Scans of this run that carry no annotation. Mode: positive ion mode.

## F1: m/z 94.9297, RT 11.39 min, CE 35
INTENSE [50-100%]:
91.0933 / 84.8045 / 75.7704 / 73.4969

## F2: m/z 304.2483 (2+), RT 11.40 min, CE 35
INTENSE [50-100%]:
111.1174 / 69.0703
MODERATE [15-50%]:
199.1698 / 112.8960
FAINT [0-15%]:
530.0726 / 190.2649 / 114.8935 / 109.5966 / 88.0715 / 52.7486

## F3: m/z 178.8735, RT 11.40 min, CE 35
INTENSE [50-100%]:
178.8744 / 177.1541 / 153.1878 / 150.0073 / 149.9932 / 147.8998 / 88.0220

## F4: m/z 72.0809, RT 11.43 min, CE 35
INTENSE [50-100%]:
72.0810
MODERATE [15-50%]:
68.5280 / 67.1941 / 59.6025 / 57.2079 / 54.5941 / 52.7047 / 50.6590

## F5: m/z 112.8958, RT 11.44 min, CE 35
INTENSE [50-100%]:
112.8963 / 77.9339 / 76.9446 / 69.0906

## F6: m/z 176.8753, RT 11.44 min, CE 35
INTENSE [50-100%]:
176.8762
MODERATE [15-50%]:
91.0791
FAINT [0-15%]:
115.8839 / 95.9331 / 69.9777 / 66.9946 / 57.0599

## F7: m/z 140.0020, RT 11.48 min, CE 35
INTENSE [50-100%]:
69.0337
MODERATE [15-50%]:
119.5732 / 107.5265 / 87.8248 / 71.2955 / 63.6173 / 53.6973 / 52.9435

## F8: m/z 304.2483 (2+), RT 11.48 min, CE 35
INTENSE [50-100%]:
111.1173 / 69.0703
MODERATE [15-50%]:
199.1700
FAINT [0-15%]:
445.7516 / 273.2453 / 260.8417 / 114.8931 / 112.8965 / 63.3660 / 61.0254

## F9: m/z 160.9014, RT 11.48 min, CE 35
INTENSE [50-100%]:
160.9022 / 151.8391 / 149.0436 / 56.9778 / 54.9955

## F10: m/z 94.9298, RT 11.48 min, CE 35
INTENSE [50-100%]:
76.7322

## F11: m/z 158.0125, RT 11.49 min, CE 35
INTENSE [50-100%]:
58.0654
MODERATE [15-50%]:
144.0374 / 94.9132

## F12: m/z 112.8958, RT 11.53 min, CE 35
INTENSE [50-100%]:
112.8961 / 108.8613 / 100.0506 / 55.0654

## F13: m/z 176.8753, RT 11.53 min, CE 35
INTENSE [50-100%]:
176.8757
FAINT [0-15%]:
138.1088 / 75.0815 / 74.9312

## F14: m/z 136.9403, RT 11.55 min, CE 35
INTENSE [50-100%]:
81.0703
MODERATE [15-50%]:
80.0638 / 76.0200 / 71.8979

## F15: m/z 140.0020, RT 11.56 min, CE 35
INTENSE [50-100%]:
69.0338
MODERATE [15-50%]:
120.9463 / 113.0488 / 59.9280

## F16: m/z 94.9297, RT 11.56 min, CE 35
INTENSE [50-100%]:
94.9301 / 81.1074 / 68.9922 / 65.0614

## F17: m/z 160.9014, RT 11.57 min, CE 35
INTENSE [50-100%]:
160.9022 / 154.0484 / 144.2773 / 125.6168
MODERATE [15-50%]:
133.4256 / 122.7226 / 83.8392 / 78.4745 / 62.6414 / 60.6103

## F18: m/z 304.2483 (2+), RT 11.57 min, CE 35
INTENSE [50-100%]:
111.1173 / 69.0703
MODERATE [15-50%]:
199.1699 / 173.5360 / 114.8934 / 112.8961
FAINT [0-15%]:
406.5562 / 403.5092 / 284.1121 / 78.7568

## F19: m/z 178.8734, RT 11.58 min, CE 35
INTENSE [50-100%]:
178.8740 / 173.5462
MODERATE [15-50%]:
133.4137 / 88.0220 / 80.2528 / 78.4950 / 75.7362 / 71.6619 / 71.4766 / 62.1797

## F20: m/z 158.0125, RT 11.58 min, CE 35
INTENSE [50-100%]:
58.0654
MODERATE [15-50%]:
154.1818 / 83.8969 / 53.9038

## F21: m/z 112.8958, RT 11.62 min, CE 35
INTENSE [50-100%]:
112.8959 / 88.0934 / 65.9824

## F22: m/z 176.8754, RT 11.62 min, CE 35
INTENSE [50-100%]:
176.8761
MODERATE [15-50%]:
173.5484 / 124.6207 / 57.7869
FAINT [0-15%]:
145.3453 / 110.7554 / 66.1447 / 58.5000

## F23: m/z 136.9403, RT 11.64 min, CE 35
INTENSE [50-100%]:
81.0702
MODERATE [15-50%]:
119.0353 / 115.8701 / 59.9374

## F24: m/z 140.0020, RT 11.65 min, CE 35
INTENSE [50-100%]:
82.9606 / 69.0337

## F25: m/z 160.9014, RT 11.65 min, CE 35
INTENSE [50-100%]:
160.9020
MODERATE [15-50%]:
145.0916 / 122.4266 / 95.2488 / 68.4796 / 66.6797 / 60.2719

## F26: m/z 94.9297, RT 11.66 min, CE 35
INTENSE [50-100%]:
94.9294 / 71.9565 / 71.3141 / 70.2925 / 65.6198 / 57.1156

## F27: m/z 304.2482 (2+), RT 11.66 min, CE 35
INTENSE [50-100%]:
111.1173 / 69.0703
MODERATE [15-50%]:
199.1698 / 173.5353 / 112.8961
FAINT [0-15%]:
219.8744 / 117.0596 / 114.8933 / 101.2671 / 94.9300

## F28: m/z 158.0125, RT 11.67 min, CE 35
INTENSE [50-100%]:
149.9988 / 149.9917 / 58.0654
MODERATE [15-50%]:
154.0395 / 149.9776

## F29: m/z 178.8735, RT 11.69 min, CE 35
INTENSE [50-100%]:
178.8743 / 88.0219 / 85.9635 / 82.7430 / 81.5114 / 76.2643 / 65.1431 / 64.7227 / 62.2656 / 62.2595

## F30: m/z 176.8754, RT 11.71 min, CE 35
INTENSE [50-100%]:
176.8763
MODERATE [15-50%]:
102.8585 / 61.9597 / 53.9349

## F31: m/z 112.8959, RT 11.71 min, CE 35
INTENSE [50-100%]:
112.8964 / 70.9658

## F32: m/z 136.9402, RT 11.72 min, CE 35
INTENSE [50-100%]:
81.0701
MODERATE [15-50%]:
119.0355 / 64.9760 / 57.8998

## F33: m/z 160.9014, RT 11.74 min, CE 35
INTENSE [50-100%]:
160.9022 / 124.2016 / 96.5596 / 84.5006 / 81.3690 / 56.3310

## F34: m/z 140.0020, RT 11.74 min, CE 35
INTENSE [50-100%]:
134.6456 / 73.3448 / 69.0338
MODERATE [15-50%]:
132.3709 / 131.3551 / 95.2541 / 82.8189 / 69.2754

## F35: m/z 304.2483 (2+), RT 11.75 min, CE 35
INTENSE [50-100%]:
111.1173 / 69.0703
MODERATE [15-50%]:
199.1698 / 112.8963
FAINT [0-15%]:
316.6941 / 247.0872 / 186.7338 / 114.8937 / 71.2382 / 68.7192

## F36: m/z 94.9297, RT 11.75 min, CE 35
INTENSE [50-100%]:
57.4820 / 55.2497 / 54.7625

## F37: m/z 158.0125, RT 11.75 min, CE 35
INTENSE [50-100%]:
130.8393 / 91.0507 / 58.9410 / 58.0654

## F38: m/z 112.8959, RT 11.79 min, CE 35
INTENSE [50-100%]:
88.8476 / 74.3844 / 70.0254 / 57.1059 / 53.4424 / 52.5421 / 50.8334

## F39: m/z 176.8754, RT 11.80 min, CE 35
INTENSE [50-100%]:
176.8761
MODERATE [15-50%]:
123.5238 / 121.9017 / 96.2486 / 87.4554
FAINT [0-15%]:
153.3789 / 125.7113 / 54.7256

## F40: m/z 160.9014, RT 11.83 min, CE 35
INTENSE [50-100%]:
160.9018
MODERATE [15-50%]:
142.1908 / 126.4965 / 89.0680 / 83.8815 / 70.8128 / 67.2974 / 63.1587

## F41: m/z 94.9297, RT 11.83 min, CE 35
INTENSE [50-100%]:
92.6793 / 84.5896 / 79.2291 / 74.4359 / 62.3604 / 50.7317

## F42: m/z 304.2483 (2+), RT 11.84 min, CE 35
INTENSE [50-100%]:
111.1174 / 69.0703
MODERATE [15-50%]:
199.1704 / 173.5470 / 112.8959
FAINT [0-15%]:
374.3521 / 219.4427 / 170.1866 / 114.8936 / 94.7007

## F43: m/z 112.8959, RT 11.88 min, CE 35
INTENSE [50-100%]:
112.8959 / 78.0379 / 78.0060 / 77.1004 / 56.9275

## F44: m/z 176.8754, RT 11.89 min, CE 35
INTENSE [50-100%]:
176.8761
FAINT [0-15%]:
105.1259 / 64.0104 / 60.9160

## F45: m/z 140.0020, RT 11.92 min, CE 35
INTENSE [50-100%]:
69.0338
MODERATE [15-50%]:
65.0088 / 53.0248

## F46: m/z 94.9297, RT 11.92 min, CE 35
INTENSE [50-100%]:
93.3216 / 68.2675 / 64.3053 / 60.2445 / 55.5335 / 55.5187 / 53.6873 / 53.5741

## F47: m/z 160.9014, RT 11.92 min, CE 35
INTENSE [50-100%]:
160.9017 / 69.0200
MODERATE [15-50%]:
143.0076 / 85.0464

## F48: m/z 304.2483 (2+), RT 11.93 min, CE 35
INTENSE [50-100%]:
111.1174 / 69.0703
MODERATE [15-50%]:
199.1698 / 112.8961
FAINT [0-15%]:
414.7957 / 114.8933 / 72.9121 / 71.2234 / 65.1369 / 55.0545

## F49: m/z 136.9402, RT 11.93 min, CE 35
INTENSE [50-100%]:
81.0702
MODERATE [15-50%]:
122.9345 / 94.1180 / 86.1105 / 79.0545

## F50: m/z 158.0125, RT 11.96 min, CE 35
INTENSE [50-100%]:
156.0259 / 150.0148 / 150.0078 / 150.0006 / 149.9935 / 149.9791

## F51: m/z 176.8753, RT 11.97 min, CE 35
INTENSE [50-100%]:
176.8757
MODERATE [15-50%]:
173.5360 / 164.5454 / 145.8145 / 95.3933 / 78.4387 / 61.9158

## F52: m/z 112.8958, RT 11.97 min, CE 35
INTENSE [50-100%]:
112.8962 / 51.9224 / 50.6245

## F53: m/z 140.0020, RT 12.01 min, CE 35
INTENSE [50-100%]:
69.0337
MODERATE [15-50%]:
137.6773 / 92.1429 / 71.8542 / 71.8449 / 53.1427

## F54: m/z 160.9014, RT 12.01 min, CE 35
INTENSE [50-100%]:
160.9019 / 72.0839 / 63.9509 / 51.9861

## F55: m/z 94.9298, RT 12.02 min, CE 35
INTENSE [50-100%]:
74.3205 / 66.0934 / 54.1819

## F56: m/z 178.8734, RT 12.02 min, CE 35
INTENSE [50-100%]:
178.8739 / 112.4877 / 81.4332 / 71.2532 / 57.6292 / 53.7829 / 52.4827

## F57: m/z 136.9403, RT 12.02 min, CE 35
INTENSE [50-100%]:
95.0860 / 81.0702
MODERATE [15-50%]:
116.0473 / 94.0402

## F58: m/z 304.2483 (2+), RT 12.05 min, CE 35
INTENSE [50-100%]:
111.1174 / 69.0703
MODERATE [15-50%]:
199.1697 / 112.8962
FAINT [0-15%]:
409.5863 / 386.5756 / 261.9637 / 235.4146 / 114.8935 / 56.1432

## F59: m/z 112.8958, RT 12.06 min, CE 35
INTENSE [50-100%]:
107.3544 / 104.7243 / 87.9358 / 70.8235 / 66.3217 / 62.5006 / 56.9556 / 52.6164

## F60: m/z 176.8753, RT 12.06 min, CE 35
INTENSE [50-100%]:
176.8760
MODERATE [15-50%]:
173.4601 / 166.4977 / 111.1191 / 75.3182
FAINT [0-15%]:
66.9050 / 50.6567

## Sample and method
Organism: Vibrio cholerae
Acquired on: Thermo Fusion Orbitrap
Material: bacterial cells
Method: hilic pos
Strain: N16961 background
This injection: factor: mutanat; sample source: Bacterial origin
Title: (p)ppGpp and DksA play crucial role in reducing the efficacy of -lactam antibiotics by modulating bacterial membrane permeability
